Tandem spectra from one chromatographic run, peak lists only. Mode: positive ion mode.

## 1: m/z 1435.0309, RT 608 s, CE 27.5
mz 114.104 intens 3
mz 125.000 intens 4
mz 146.983 intens 6
mz 184.074 intens 100
mz 199.081 intens 4
mz 208.969 intens 3
mz 226.134 intens 4
mz 251.298 intens 4

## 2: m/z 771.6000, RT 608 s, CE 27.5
mz 60.081 intens 2
mz 86.097 intens 4
mz 184.074 intens 100
mz 185.078 intens 24
mz 186.078 intens 20

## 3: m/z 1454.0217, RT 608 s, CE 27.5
mz 146.982 intens 73
mz 151.047 intens 24
mz 365.445 intens 22
mz 602.956 intens 25
mz 607.506 intens 53
mz 608.508 intens 47
mz 731.502 intens 100
mz 732.498 intens 91
mz 826.102 intens 22
mz 865.443 intens 25
mz 1151.320 intens 24

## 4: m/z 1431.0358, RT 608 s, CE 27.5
mz 100.105 intens 6
mz 146.983 intens 6
mz 184.074 intens 100
mz 304.906 intens 6
mz 410.084 intens 6
mz 744.450 intens 6
mz 1078.722 intens 6

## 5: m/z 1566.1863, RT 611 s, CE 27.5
mz 125.000 intens 3
mz 146.982 intens 4
mz 184.074 intens 100
mz 611.502 intens 6
mz 735.498 intens 3
mz 794.589 intens 4

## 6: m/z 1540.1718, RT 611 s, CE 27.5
mz 146.982 intens 3
mz 184.074 intens 100
mz 611.501 intens 2

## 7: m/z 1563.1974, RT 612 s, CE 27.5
mz 146.982 intens 6
mz 184.074 intens 100
mz 185.077 intens 5
mz 198.090 intens 3
mz 589.525 intens 3
mz 607.512 intens 3
mz 611.507 intens 3
mz 612.507 intens 2
mz 731.505 intens 4
mz 732.505 intens 3
mz 757.516 intens 3

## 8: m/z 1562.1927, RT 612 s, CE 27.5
mz 125.000 intens 3
mz 146.982 intens 7
mz 184.074 intens 100
mz 198.089 intens 3
mz 607.512 intens 4
mz 611.507 intens 4
mz 633.532 intens 2
mz 731.503 intens 8
mz 732.514 intens 2
mz 735.502 intens 4
mz 757.521 intens 3
mz 790.575 intens 3
mz 794.590 intens 3

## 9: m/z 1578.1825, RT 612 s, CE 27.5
mz 125.000 intens 2
mz 146.982 intens 6
mz 184.074 intens 100
mz 198.089 intens 4
mz 611.501 intens 5
mz 623.505 intens 3
mz 735.506 intens 2
mz 757.519 intens 2
mz 758.526 intens 2
mz 794.585 intens 3
mz 1188.802 intens 2

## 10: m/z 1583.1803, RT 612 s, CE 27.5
mz 125.000 intens 4
mz 146.982 intens 6
mz 184.074 intens 100
mz 185.076 intens 5
mz 198.089 intens 3
mz 589.518 intens 2
mz 596.200 intens 2
mz 623.506 intens 2
mz 676.822 intens 2
mz 715.463 intens 2
mz 757.508 intens 3
mz 831.823 intens 2
mz 864.273 intens 3

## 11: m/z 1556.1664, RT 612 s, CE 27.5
mz 125.000 intens 4
mz 146.982 intens 5
mz 184.074 intens 100
mz 184.098 intens 3
mz 185.076 intens 2
mz 198.091 intens 2
mz 232.866 intens 2
mz 251.802 intens 2
mz 257.496 intens 3
mz 262.216 intens 3
mz 300.655 intens 3
mz 474.338 intens 3
mz 649.521 intens 6
mz 1517.613 intens 4

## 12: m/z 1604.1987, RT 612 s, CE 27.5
mz 125.000 intens 3
mz 146.982 intens 9
mz 184.074 intens 100
mz 185.077 intens 3
mz 312.356 intens 2
mz 611.507 intens 7
mz 615.188 intens 3
mz 623.512 intens 3
mz 649.520 intens 5
mz 731.509 intens 6
mz 735.500 intens 4
mz 832.587 intens 4

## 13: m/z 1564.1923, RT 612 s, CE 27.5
mz 146.982 intens 7
mz 162.543 intens 2
mz 184.074 intens 100
mz 185.077 intens 6
mz 214.863 intens 2
mz 268.818 intens 3
mz 731.501 intens 4
mz 732.509 intens 7
mz 1073.909 intens 3

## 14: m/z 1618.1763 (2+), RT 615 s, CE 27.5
mz 649.533 intens 19
mz 673.523 intens 62
mz 674.521 intens 40
mz 779.312 intens 23
mz 784.594 intens 77
mz 797.509 intens 39
mz 798.526 intens 20
mz 816.591 intens 24
mz 826.502 intens 23
mz 834.604 intens 100
mz 836.602 intens 20
mz 851.189 intens 21
mz 856.589 intens 48
mz 888.484 intens 20

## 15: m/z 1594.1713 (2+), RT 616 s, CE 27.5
mz 256.951 intens 47
mz 673.517 intens 100
mz 709.940 intens 54
mz 797.509 intens 73
mz 856.573 intens 68
mz 967.522 intens 62
mz 1961.254 intens 73
mz 2223.023 intens 71
mz 3036.808 intens 78

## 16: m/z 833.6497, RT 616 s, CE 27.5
mz 86.097 intens 9
mz 91.951 intens 2
mz 146.982 intens 11
mz 184.074 intens 100
mz 650.523 intens 8

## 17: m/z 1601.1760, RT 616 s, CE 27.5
mz 112.531 intens 7
mz 140.762 intens 8
mz 146.982 intens 11
mz 184.074 intens 100
mz 193.793 intens 8
mz 230.822 intens 9
mz 258.396 intens 11
mz 481.580 intens 14
mz 502.572 intens 11
mz 507.210 intens 11
mz 673.525 intens 19
mz 674.520 intens 19
mz 997.979 intens 15
mz 1552.495 intens 18

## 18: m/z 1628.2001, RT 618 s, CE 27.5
mz 125.000 intens 3
mz 146.982 intens 3
mz 184.074 intens 100
mz 198.090 intens 2
mz 611.510 intens 3
mz 673.520 intens 10
mz 794.601 intens 2
mz 797.516 intens 3

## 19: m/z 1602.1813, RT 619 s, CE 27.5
mz 125.000 intens 3
mz 184.074 intens 100
mz 198.090 intens 2
mz 673.524 intens 3
mz 768.594 intens 3

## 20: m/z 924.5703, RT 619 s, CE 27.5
mz 71.073 intens 2
mz 86.097 intens 27
mz 91.951 intens 7
mz 146.982 intens 39
mz 513.239 intens 4
mz 651.535 intens 11
mz 673.519 intens 100
mz 797.511 intens 31
mz 856.585 intens 11

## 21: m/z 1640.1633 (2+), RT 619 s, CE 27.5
mz 570.524 intens 24
mz 623.505 intens 11
mz 651.534 intens 9
mz 673.518 intens 100
mz 674.523 intens 41
mz 694.519 intens 17
mz 753.591 intens 16
mz 754.598 intens 8
mz 756.556 intens 11
mz 797.510 intens 65
mz 798.510 intens 20
mz 806.571 intens 10
mz 856.584 intens 67
mz 857.591 intens 25

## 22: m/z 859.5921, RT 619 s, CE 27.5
mz 86.097 intens 46
mz 87.100 intens 7
mz 91.952 intens 19
mz 146.982 intens 100
mz 147.986 intens 12
mz 148.987 intens 13
mz 184.074 intens 30
mz 309.278 intens 7
mz 654.545 intens 12
mz 674.523 intens 26
mz 675.529 intens 30
mz 676.529 intens 93
mz 800.516 intens 19
mz 859.590 intens 6

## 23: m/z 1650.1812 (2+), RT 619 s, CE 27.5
mz 506.358 intens 12
mz 673.519 intens 100
mz 674.523 intens 57
mz 757.521 intens 49
mz 797.509 intens 66
mz 798.515 intens 16
mz 816.595 intens 30
mz 852.886 intens 12
mz 856.583 intens 46
mz 857.595 intens 14
mz 1473.726 intens 13
mz 1539.849 intens 12
mz 1882.397 intens 12
mz 3180.872 intens 15

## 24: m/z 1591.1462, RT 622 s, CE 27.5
mz 146.982 intens 73
mz 184.074 intens 18
mz 551.506 intens 23
mz 573.488 intens 35
mz 574.490 intens 22
mz 673.518 intens 100
mz 674.523 intens 59
mz 697.481 intens 24
mz 698.487 intens 17
mz 756.552 intens 23
mz 757.554 intens 15
mz 797.514 intens 33
mz 798.517 intens 26
mz 856.585 intens 15

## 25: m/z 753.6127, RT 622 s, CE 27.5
mz 86.097 intens 7
mz 146.982 intens 4
mz 184.074 intens 100
mz 570.524 intens 18
mz 694.517 intens 6

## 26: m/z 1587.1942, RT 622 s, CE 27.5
mz 146.982 intens 9
mz 184.074 intens 100
mz 196.929 intens 5
mz 377.414 intens 5
mz 450.630 intens 6
mz 507.707 intens 7
mz 570.524 intens 43
mz 592.284 intens 5
mz 673.522 intens 32
mz 694.519 intens 48
mz 753.598 intens 15
mz 770.623 intens 9
mz 797.518 intens 13
mz 856.593 intens 12

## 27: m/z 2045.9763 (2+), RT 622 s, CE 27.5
mz 371.760 intens 9
mz 384.561 intens 9
mz 570.528 intens 18
mz 673.519 intens 100
mz 674.524 intens 40
mz 694.518 intens 14
mz 756.551 intens 20
mz 797.513 intens 63
mz 798.514 intens 22
mz 834.609 intens 16
mz 856.586 intens 77
mz 857.592 intens 27
mz 984.687 intens 10
mz 1490.868 intens 11

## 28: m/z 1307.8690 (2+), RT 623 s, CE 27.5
mz 184.073 intens 6
mz 360.890 intens 5
mz 456.597 intens 6
mz 651.541 intens 10
mz 673.519 intens 100
mz 674.522 intens 32
mz 693.094 intens 6
mz 797.511 intens 46
mz 798.518 intens 21
mz 856.589 intens 49
mz 857.592 intens 18
mz 1493.345 intens 6
mz 1945.288 intens 7
mz 2286.821 intens 7

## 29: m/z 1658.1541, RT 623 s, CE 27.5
mz 146.982 intens 36
mz 184.074 intens 70
mz 198.089 intens 11
mz 476.883 intens 10
mz 573.492 intens 11
mz 673.518 intens 100
mz 674.525 intens 33
mz 697.482 intens 18
mz 756.542 intens 11
mz 770.417 intens 11
mz 797.519 intens 39
mz 856.595 intens 31
mz 1107.269 intens 12
mz 1431.770 intens 12

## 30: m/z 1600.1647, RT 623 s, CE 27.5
mz 146.982 intens 47
mz 184.074 intens 87
mz 417.071 intens 17
mz 518.111 intens 16
mz 673.521 intens 100
mz 707.508 intens 61
mz 766.579 intens 33
mz 797.509 intens 34
mz 806.957 intens 17
mz 856.583 intens 19
mz 1008.553 intens 18
mz 1040.162 intens 22
mz 1123.880 intens 20
mz 1401.544 intens 21

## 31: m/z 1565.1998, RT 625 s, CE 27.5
mz 125.000 intens 2
mz 184.074 intens 100

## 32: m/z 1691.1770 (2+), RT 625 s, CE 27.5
mz 513.237 intens 3
mz 651.537 intens 9
mz 652.540 intens 5
mz 673.519 intens 100
mz 674.522 intens 47
mz 797.511 intens 57
mz 798.515 intens 32
mz 856.586 intens 46
mz 857.589 intens 32

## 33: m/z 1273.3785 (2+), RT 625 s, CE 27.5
mz 507.723 intens 2
mz 513.239 intens 3
mz 651.534 intens 10
mz 652.543 intens 3
mz 673.398 intens 2
mz 673.518 intens 100
mz 674.522 intens 32
mz 797.512 intens 49
mz 798.515 intens 13
mz 856.586 intens 37
mz 857.587 intens 13

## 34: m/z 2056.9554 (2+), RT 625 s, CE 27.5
mz 573.488 intens 9
mz 651.539 intens 10
mz 673.401 intens 4
mz 673.518 intens 100
mz 674.520 intens 28
mz 675.522 intens 5
mz 694.520 intens 5
mz 697.481 intens 12
mz 756.552 intens 21
mz 757.558 intens 7
mz 797.511 intens 66
mz 798.516 intens 25
mz 856.584 intens 68
mz 857.592 intens 29

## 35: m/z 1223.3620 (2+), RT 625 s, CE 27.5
mz 551.504 intens 10
mz 573.487 intens 21
mz 574.492 intens 5
mz 651.538 intens 9
mz 673.519 intens 100
mz 674.522 intens 35
mz 697.481 intens 20
mz 756.557 intens 20
mz 757.558 intens 7
mz 797.511 intens 52
mz 798.519 intens 16
mz 856.585 intens 39
mz 856.736 intens 4
mz 857.588 intens 14

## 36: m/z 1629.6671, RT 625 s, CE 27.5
mz 125.000 intens 4
mz 146.982 intens 7
mz 184.074 intens 100
mz 185.076 intens 5
mz 198.089 intens 4
mz 507.315 intens 3
mz 550.336 intens 5
mz 651.538 intens 3
mz 673.518 intens 19
mz 674.522 intens 8
mz 697.484 intens 3
mz 797.508 intens 9
mz 798.520 intens 5
mz 856.586 intens 5

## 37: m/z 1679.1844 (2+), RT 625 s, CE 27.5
mz 363.160 intens 7
mz 440.043 intens 7
mz 550.331 intens 13
mz 573.496 intens 7
mz 651.536 intens 9
mz 673.519 intens 100
mz 674.520 intens 34
mz 797.507 intens 50
mz 798.515 intens 20
mz 834.598 intens 18
mz 856.588 intens 62
mz 857.588 intens 28
mz 1374.942 intens 8
mz 2713.951 intens 9

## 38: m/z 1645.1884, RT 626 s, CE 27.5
mz 125.000 intens 2
mz 146.982 intens 3
mz 184.074 intens 100
mz 185.078 intens 6
mz 198.089 intens 3
mz 673.521 intens 3

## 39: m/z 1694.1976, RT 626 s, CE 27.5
mz 146.982 intens 22
mz 184.074 intens 100
mz 226.686 intens 7
mz 378.173 intens 7
mz 420.520 intens 6
mz 673.522 intens 38
mz 674.522 intens 56
mz 675.523 intens 35
mz 676.529 intens 23
mz 797.523 intens 13
mz 798.517 intens 25
mz 799.527 intens 16
mz 856.582 intens 10
mz 857.582 intens 11

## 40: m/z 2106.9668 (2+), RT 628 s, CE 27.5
mz 419.625 intens 29
mz 483.035 intens 30
mz 599.501 intens 30
mz 673.519 intens 100
mz 674.527 intens 34
mz 697.475 intens 33
mz 723.498 intens 38
mz 782.567 intens 51
mz 797.514 intens 76
mz 856.588 intens 68
mz 940.225 intens 31
mz 1220.930 intens 39
mz 1468.349 intens 39
mz 2508.259 intens 40

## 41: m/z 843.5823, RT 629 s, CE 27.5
mz 91.949 intens 100
mz 91.955 intens 70
mz 140.083 intens 46
mz 146.982 intens 51
mz 241.244 intens 45
mz 514.674 intens 50

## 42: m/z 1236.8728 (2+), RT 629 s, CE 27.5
mz 577.526 intens 8
mz 599.502 intens 31
mz 600.512 intens 8
mz 651.537 intens 11
mz 673.519 intens 100
mz 674.522 intens 28
mz 723.498 intens 17
mz 724.499 intens 5
mz 782.571 intens 28
mz 783.580 intens 5
mz 797.508 intens 44
mz 798.509 intens 15
mz 856.583 intens 39
mz 857.590 intens 12

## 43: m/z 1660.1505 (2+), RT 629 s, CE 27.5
mz 317.613 intens 23
mz 360.628 intens 27
mz 507.511 intens 45
mz 597.499 intens 28
mz 673.521 intens 100
mz 674.524 intens 41
mz 782.570 intens 45
mz 791.056 intens 34
mz 797.513 intens 39
mz 834.596 intens 46
mz 856.591 intens 57
mz 1293.549 intens 36
mz 1406.623 intens 33
mz 1556.376 intens 33

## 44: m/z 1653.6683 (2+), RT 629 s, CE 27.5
mz 507.889 intens 9
mz 599.511 intens 15
mz 651.541 intens 14
mz 673.517 intens 100
mz 674.530 intens 21
mz 723.497 intens 16
mz 782.577 intens 26
mz 783.573 intens 14
mz 797.507 intens 60
mz 798.516 intens 12
mz 856.583 intens 52
mz 857.598 intens 10
mz 1518.093 intens 10
mz 1955.593 intens 10

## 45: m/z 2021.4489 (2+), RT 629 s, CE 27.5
mz 599.503 intens 35
mz 600.516 intens 11
mz 673.520 intens 100
mz 674.524 intens 40
mz 697.479 intens 19
mz 723.498 intens 20
mz 724.501 intens 14
mz 756.550 intens 28
mz 782.573 intens 37
mz 783.574 intens 21
mz 797.511 intens 53
mz 798.514 intens 26
mz 856.586 intens 79
mz 857.591 intens 34

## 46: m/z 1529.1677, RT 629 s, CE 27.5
mz 146.982 intens 21
mz 184.074 intens 100
mz 185.077 intens 4
mz 198.090 intens 3
mz 274.945 intens 3
mz 434.787 intens 3
mz 573.484 intens 4
mz 577.519 intens 6
mz 578.531 intens 4
mz 599.504 intens 14
mz 723.494 intens 8
mz 756.542 intens 4
mz 782.562 intens 9
mz 1340.255 intens 4

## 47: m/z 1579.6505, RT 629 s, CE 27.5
mz 146.982 intens 26
mz 184.074 intens 100
mz 185.077 intens 5
mz 198.089 intens 6
mz 577.522 intens 12
mz 599.503 intens 26
mz 600.506 intens 6
mz 673.519 intens 20
mz 674.523 intens 6
mz 723.493 intens 19
mz 782.570 intens 15
mz 783.580 intens 6
mz 797.507 intens 7
mz 856.587 intens 4

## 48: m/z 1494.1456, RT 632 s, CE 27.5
mz 125.000 intens 3
mz 184.074 intens 100
mz 734.570 intens 2
mz 760.588 intens 2

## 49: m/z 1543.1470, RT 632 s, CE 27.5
mz 146.982 intens 100
mz 184.074 intens 14
mz 198.089 intens 11
mz 467.253 intens 5
mz 577.521 intens 28
mz 578.525 intens 16
mz 599.503 intens 77
mz 600.506 intens 44
mz 601.507 intens 2
mz 723.495 intens 45
mz 724.499 intens 30
mz 782.569 intens 45
mz 783.572 intens 29

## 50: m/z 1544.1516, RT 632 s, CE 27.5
mz 146.982 intens 100
mz 184.074 intens 77
mz 198.090 intens 12
mz 577.521 intens 27
mz 578.524 intens 29
mz 599.503 intens 74
mz 600.506 intens 79
mz 601.509 intens 25
mz 723.496 intens 39
mz 724.500 intens 47
mz 725.503 intens 18
mz 782.568 intens 30
mz 783.573 intens 50
mz 784.576 intens 25

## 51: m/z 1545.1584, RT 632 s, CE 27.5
mz 146.982 intens 56
mz 184.074 intens 100
mz 577.519 intens 12
mz 578.525 intens 15
mz 599.502 intens 27
mz 600.506 intens 40
mz 601.509 intens 29
mz 723.496 intens 14
mz 724.499 intens 22
mz 725.503 intens 17
mz 726.509 intens 9
mz 782.565 intens 11
mz 783.576 intens 20
mz 784.573 intens 23

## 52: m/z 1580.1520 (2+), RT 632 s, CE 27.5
mz 577.521 intens 24
mz 578.527 intens 7
mz 599.503 intens 72
mz 600.507 intens 26
mz 673.520 intens 41
mz 674.522 intens 23
mz 723.497 intens 68
mz 724.501 intens 26
mz 782.570 intens 100
mz 783.572 intens 48
mz 797.511 intens 28
mz 798.513 intens 17
mz 856.587 intens 28
mz 857.590 intens 15

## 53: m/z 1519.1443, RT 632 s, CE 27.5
mz 125.000 intens 2
mz 146.982 intens 7
mz 184.074 intens 100
mz 185.077 intens 3
mz 198.090 intens 3
mz 599.498 intens 3
mz 760.588 intens 4

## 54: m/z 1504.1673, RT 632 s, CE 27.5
mz 125.000 intens 2
mz 184.074 intens 100

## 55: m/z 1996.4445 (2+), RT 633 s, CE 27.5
mz 577.518 intens 14
mz 599.505 intens 53
mz 600.507 intens 12
mz 673.518 intens 50
mz 723.496 intens 51
mz 724.497 intens 17
mz 782.570 intens 100
mz 783.580 intens 44
mz 784.574 intens 11
mz 797.517 intens 26
mz 798.517 intens 12
mz 803.994 intens 10
mz 856.586 intens 34
mz 1582.297 intens 13

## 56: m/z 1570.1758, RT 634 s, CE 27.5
mz 125.000 intens 3
mz 146.982 intens 4
mz 184.074 intens 100
mz 185.077 intens 3
mz 198.090 intens 3
mz 599.505 intens 2
mz 760.591 intens 3
mz 810.607 intens 2

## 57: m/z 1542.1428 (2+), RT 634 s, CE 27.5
mz 467.255 intens 3
mz 577.521 intens 20
mz 599.503 intens 68
mz 723.496 intens 68
mz 774.599 intens 2
mz 782.569 intens 100
mz 783.570 intens 3
mz 1542.145 intens 3

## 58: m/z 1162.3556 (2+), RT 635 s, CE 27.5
mz 198.090 intens 5
mz 467.257 intens 3
mz 577.521 intens 34
mz 578.525 intens 9
mz 599.503 intens 100
mz 600.506 intens 25
mz 723.496 intens 76
mz 724.498 intens 22
mz 782.569 intens 96
mz 783.572 intens 32

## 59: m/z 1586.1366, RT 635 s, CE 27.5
mz 125.000 intens 2
mz 146.982 intens 6
mz 184.074 intens 100
mz 326.604 intens 2
mz 577.523 intens 3
mz 599.503 intens 5
mz 723.495 intens 5
mz 760.594 intens 5
mz 782.565 intens 4
mz 783.571 intens 4
mz 976.990 intens 3
mz 982.801 intens 2
mz 1417.765 intens 3

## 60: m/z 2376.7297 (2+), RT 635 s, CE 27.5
mz 577.522 intens 14
mz 599.503 intens 38
mz 600.510 intens 14
mz 673.518 intens 34
mz 723.496 intens 38
mz 782.570 intens 100
mz 783.575 intens 41
mz 784.579 intens 13
mz 797.509 intens 29
mz 798.521 intens 9
mz 856.576 intens 33
mz 857.589 intens 16
mz 1542.151 intens 13
mz 3449.959 intens 10

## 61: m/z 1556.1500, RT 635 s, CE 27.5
mz 146.982 intens 38
mz 184.074 intens 100
mz 185.077 intens 8
mz 198.090 intens 8
mz 577.521 intens 13
mz 599.505 intens 34
mz 600.508 intens 9
mz 723.499 intens 20
mz 724.502 intens 9
mz 730.218 intens 6
mz 782.573 intens 13
mz 783.576 intens 17
mz 808.581 intens 9
mz 809.575 intens 8

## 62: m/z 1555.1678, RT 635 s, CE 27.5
mz 146.982 intens 21
mz 184.074 intens 100
mz 185.077 intens 6
mz 194.813 intens 4
mz 198.089 intens 4
mz 203.728 intens 3
mz 577.523 intens 11
mz 599.502 intens 21
mz 723.487 intens 8
mz 757.615 intens 4
mz 782.575 intens 12
mz 1089.433 intens 5
mz 1145.434 intens 5
mz 1422.013 intens 5

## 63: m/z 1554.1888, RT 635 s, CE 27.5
mz 111.713 intens 2
mz 146.982 intens 9
mz 184.074 intens 100
mz 185.077 intens 3
mz 203.562 intens 3
mz 207.164 intens 3
mz 299.035 intens 4
mz 313.343 intens 4
mz 435.414 intens 5
mz 535.720 intens 4
mz 572.309 intens 5
mz 599.505 intens 11
mz 723.500 intens 5
mz 777.977 intens 5

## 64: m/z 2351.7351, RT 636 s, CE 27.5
mz 184.074 intens 92
mz 198.089 intens 24
mz 507.487 intens 27
mz 507.555 intens 29
mz 599.505 intens 85
mz 600.505 intens 42
mz 657.995 intens 23
mz 674.514 intens 26
mz 723.493 intens 58
mz 724.495 intens 27
mz 765.948 intens 26
mz 782.566 intens 100
mz 783.578 intens 58
mz 1601.427 intens 31

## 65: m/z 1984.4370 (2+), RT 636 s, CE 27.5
mz 312.571 intens 14
mz 349.463 intens 15
mz 354.655 intens 14
mz 372.051 intens 15
mz 386.439 intens 13
mz 599.506 intens 37
mz 723.498 intens 38
mz 782.572 intens 100
mz 783.570 intens 32
mz 784.583 intens 19
mz 952.054 intens 20
mz 1503.020 intens 23
mz 1512.705 intens 19
mz 1552.047 intens 26

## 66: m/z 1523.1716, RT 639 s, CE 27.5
mz 125.000 intens 3
mz 184.074 intens 100
mz 185.077 intens 16
mz 186.078 intens 5
mz 761.587 intens 2

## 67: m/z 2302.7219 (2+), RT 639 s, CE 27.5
mz 577.521 intens 13
mz 578.523 intens 3
mz 599.503 intens 50
mz 600.506 intens 11
mz 723.496 intens 46
mz 724.499 intens 11
mz 774.607 intens 4
mz 782.570 intens 100
mz 783.573 intens 23
mz 1542.153 intens 10
mz 1543.154 intens 5

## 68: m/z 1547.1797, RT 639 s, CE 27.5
mz 125.000 intens 3
mz 184.074 intens 100
mz 185.078 intens 6
mz 198.090 intens 3
mz 504.347 intens 3

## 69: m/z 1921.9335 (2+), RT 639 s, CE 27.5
mz 577.521 intens 15
mz 578.524 intens 4
mz 599.503 intens 49
mz 600.508 intens 12
mz 723.496 intens 53
mz 724.500 intens 17
mz 774.601 intens 3
mz 782.570 intens 100
mz 783.573 intens 31
mz 784.579 intens 4
mz 1542.152 intens 7
mz 1543.158 intens 6

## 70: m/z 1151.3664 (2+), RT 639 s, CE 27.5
mz 184.074 intens 100
mz 201.981 intens 5
mz 436.330 intens 7
mz 504.350 intens 10
mz 504.663 intens 7
mz 507.544 intens 14
mz 507.611 intens 9
mz 533.434 intens 7
mz 599.501 intens 31
mz 630.796 intens 8
mz 723.494 intens 18
mz 760.590 intens 16
mz 782.570 intens 36
mz 783.563 intens 15

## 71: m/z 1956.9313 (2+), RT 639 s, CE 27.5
mz 577.523 intens 13
mz 578.523 intens 3
mz 599.504 intens 52
mz 600.507 intens 14
mz 723.497 intens 44
mz 724.498 intens 17
mz 774.604 intens 3
mz 782.569 intens 100
mz 783.571 intens 28
mz 784.564 intens 3
mz 1542.154 intens 10
mz 1543.135 intens 6
mz 1544.162 intens 3
mz 2952.013 intens 3

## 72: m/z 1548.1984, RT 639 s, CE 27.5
mz 125.000 intens 4
mz 184.074 intens 100
mz 185.077 intens 11
mz 198.090 intens 11
mz 445.272 intens 3
mz 478.331 intens 9
mz 479.332 intens 2
mz 504.346 intens 23
mz 505.350 intens 6
mz 577.520 intens 4
mz 682.258 intens 3
mz 814.506 intens 5
mz 1167.835 intens 4
mz 1168.347 intens 3

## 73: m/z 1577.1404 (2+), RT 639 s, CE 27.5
mz 577.521 intens 20
mz 578.526 intens 5
mz 599.504 intens 64
mz 600.504 intens 21
mz 723.496 intens 51
mz 724.501 intens 20
mz 725.511 intens 6
mz 782.569 intens 100
mz 783.571 intens 48
mz 784.575 intens 4
mz 1012.269 intens 3
mz 1173.456 intens 4
mz 1543.126 intens 5
mz 2952.898 intens 4

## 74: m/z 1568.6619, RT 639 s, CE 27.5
mz 146.982 intens 79
mz 184.074 intens 100
mz 198.090 intens 11
mz 467.256 intens 8
mz 577.522 intens 19
mz 599.502 intens 69
mz 600.513 intens 15
mz 603.541 intens 15
mz 625.518 intens 50
mz 723.495 intens 39
mz 724.504 intens 8
mz 749.513 intens 25
mz 782.570 intens 43
mz 808.589 intens 27

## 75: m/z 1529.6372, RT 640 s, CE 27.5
mz 146.982 intens 48
mz 184.074 intens 100
mz 198.090 intens 8
mz 279.301 intens 5
mz 430.837 intens 5
mz 573.489 intens 9
mz 577.520 intens 12
mz 599.505 intens 35
mz 600.507 intens 9
mz 723.495 intens 17
mz 756.549 intens 9
mz 782.567 intens 18
mz 783.566 intens 8
mz 1520.654 intens 6

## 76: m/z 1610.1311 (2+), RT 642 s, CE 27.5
mz 507.609 intens 4
mz 577.524 intens 10
mz 581.442 intens 4
mz 599.504 intens 45
mz 600.502 intens 4
mz 654.147 intens 4
mz 723.497 intens 47
mz 724.506 intens 4
mz 748.279 intens 4
mz 782.568 intens 100
mz 783.568 intens 11
mz 1393.641 intens 5
mz 1542.154 intens 6
mz 2026.630 intens 4

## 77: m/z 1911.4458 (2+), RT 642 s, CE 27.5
mz 395.956 intens 13
mz 529.994 intens 13
mz 577.517 intens 22
mz 599.505 intens 41
mz 600.507 intens 24
mz 723.497 intens 58
mz 724.504 intens 18
mz 760.590 intens 37
mz 782.570 intens 100
mz 783.566 intens 47
mz 784.576 intens 13
mz 1305.705 intens 16
mz 1483.078 intens 12
mz 1966.619 intens 14

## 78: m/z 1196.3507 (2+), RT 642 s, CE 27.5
mz 180.059 intens 5
mz 197.398 intens 5
mz 233.950 intens 6
mz 264.516 intens 5
mz 467.252 intens 7
mz 504.349 intens 6
mz 577.521 intens 37
mz 578.529 intens 9
mz 599.503 intens 83
mz 600.508 intens 19
mz 723.494 intens 66
mz 724.503 intens 21
mz 782.569 intens 100
mz 783.574 intens 33

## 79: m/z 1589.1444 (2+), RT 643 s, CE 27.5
mz 349.330 intens 12
mz 401.426 intens 12
mz 422.056 intens 12
mz 577.521 intens 21
mz 599.505 intens 61
mz 606.650 intens 12
mz 625.514 intens 22
mz 723.497 intens 60
mz 742.904 intens 16
mz 782.567 intens 100
mz 783.575 intens 36
mz 808.588 intens 37
mz 1355.597 intens 19
mz 1458.562 intens 17

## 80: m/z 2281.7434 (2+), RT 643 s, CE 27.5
mz 336.789 intens 45
mz 336.863 intens 36
mz 475.835 intens 44
mz 575.223 intens 50
mz 760.588 intens 100
mz 761.594 intens 99
mz 1068.904 intens 51
mz 1657.761 intens 45
mz 2442.719 intens 50

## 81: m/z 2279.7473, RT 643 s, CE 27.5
mz 160.130 intens 11
mz 184.074 intens 100
mz 188.686 intens 12
mz 204.573 intens 14
mz 1046.302 intens 23

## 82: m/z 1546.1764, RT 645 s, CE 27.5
mz 125.000 intens 2
mz 184.074 intens 100
mz 760.590 intens 3
mz 786.601 intens 3

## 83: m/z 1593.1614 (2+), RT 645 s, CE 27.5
mz 577.520 intens 21
mz 578.520 intens 9
mz 599.503 intens 62
mz 600.507 intens 30
mz 649.518 intens 100
mz 650.522 intens 65
mz 723.496 intens 52
mz 724.500 intens 31
mz 773.511 intens 57
mz 774.514 intens 43
mz 782.570 intens 75
mz 783.572 intens 51
mz 832.585 intens 62
mz 833.588 intens 51

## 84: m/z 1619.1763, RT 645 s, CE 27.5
mz 146.982 intens 33
mz 184.074 intens 100
mz 198.089 intens 6
mz 603.539 intens 5
mz 625.517 intens 13
mz 626.530 intens 7
mz 649.518 intens 46
mz 650.523 intens 38
mz 651.523 intens 7
mz 749.514 intens 6
mz 773.513 intens 20
mz 774.513 intens 14
mz 832.585 intens 10
mz 833.590 intens 12

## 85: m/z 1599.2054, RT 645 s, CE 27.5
mz 125.000 intens 3
mz 184.074 intens 100
mz 185.077 intens 17
mz 186.078 intens 4

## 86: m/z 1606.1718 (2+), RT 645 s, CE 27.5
mz 599.503 intens 26
mz 625.522 intens 15
mz 649.519 intens 100
mz 650.523 intens 28
mz 723.495 intens 25
mz 749.513 intens 16
mz 773.511 intens 63
mz 774.514 intens 18
mz 782.570 intens 37
mz 783.577 intens 17
mz 808.585 intens 17
mz 810.601 intens 13
mz 832.584 intens 72
mz 833.599 intens 21

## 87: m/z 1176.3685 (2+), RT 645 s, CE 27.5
mz 168.256 intens 38
mz 173.227 intens 39
mz 184.073 intens 100
mz 195.383 intens 40
mz 280.447 intens 43
mz 492.281 intens 54
mz 599.504 intens 57
mz 609.525 intens 54

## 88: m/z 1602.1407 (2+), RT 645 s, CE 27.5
mz 246.761 intens 8
mz 270.338 intens 10
mz 292.342 intens 8
mz 353.450 intens 9
mz 400.967 intens 9
mz 412.609 intens 8
mz 779.396 intens 11
mz 810.601 intens 100
mz 1761.768 intens 14
mz 3067.822 intens 17
mz 3204.087 intens 15

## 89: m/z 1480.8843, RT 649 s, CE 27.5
mz 126.055 intens 27
mz 138.055 intens 25
mz 144.066 intens 16
mz 167.035 intens 7
mz 186.077 intens 50
mz 204.087 intens 100
mz 212.759 intens 6
mz 237.777 intens 6
mz 262.253 intens 20
mz 264.269 intens 56
mz 290.087 intens 16
mz 628.602 intens 10
mz 1379.747 intens 6
mz 1402.786 intens 9

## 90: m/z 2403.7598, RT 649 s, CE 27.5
mz 184.074 intens 71
mz 198.089 intens 21
mz 577.519 intens 11
mz 599.502 intens 34
mz 627.540 intens 10
mz 649.520 intens 100
mz 650.523 intens 55
mz 723.497 intens 17
mz 773.512 intens 54
mz 774.519 intens 26
mz 782.572 intens 32
mz 783.573 intens 14
mz 832.585 intens 58
mz 833.592 intens 20

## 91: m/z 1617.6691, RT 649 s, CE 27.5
mz 146.982 intens 34
mz 184.074 intens 41
mz 190.213 intens 4
mz 198.090 intens 10
mz 216.328 intens 5
mz 599.506 intens 19
mz 600.512 intens 7
mz 649.519 intens 100
mz 650.522 intens 17
mz 773.510 intens 30
mz 774.508 intens 7
mz 782.571 intens 13
mz 832.588 intens 29
mz 1014.380 intens 8

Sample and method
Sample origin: Mus musculus
Instrument: Thermo Q Exactive Orbitrap
Medium: control diet
Treatment: dimethyl fumarate
Material: blood plasma
Run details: sample source: Plasma; chromatography: Reversed phase; Thermo Acclaim C30 (150 x 2.1mm,3um); diet: ctrl
Study: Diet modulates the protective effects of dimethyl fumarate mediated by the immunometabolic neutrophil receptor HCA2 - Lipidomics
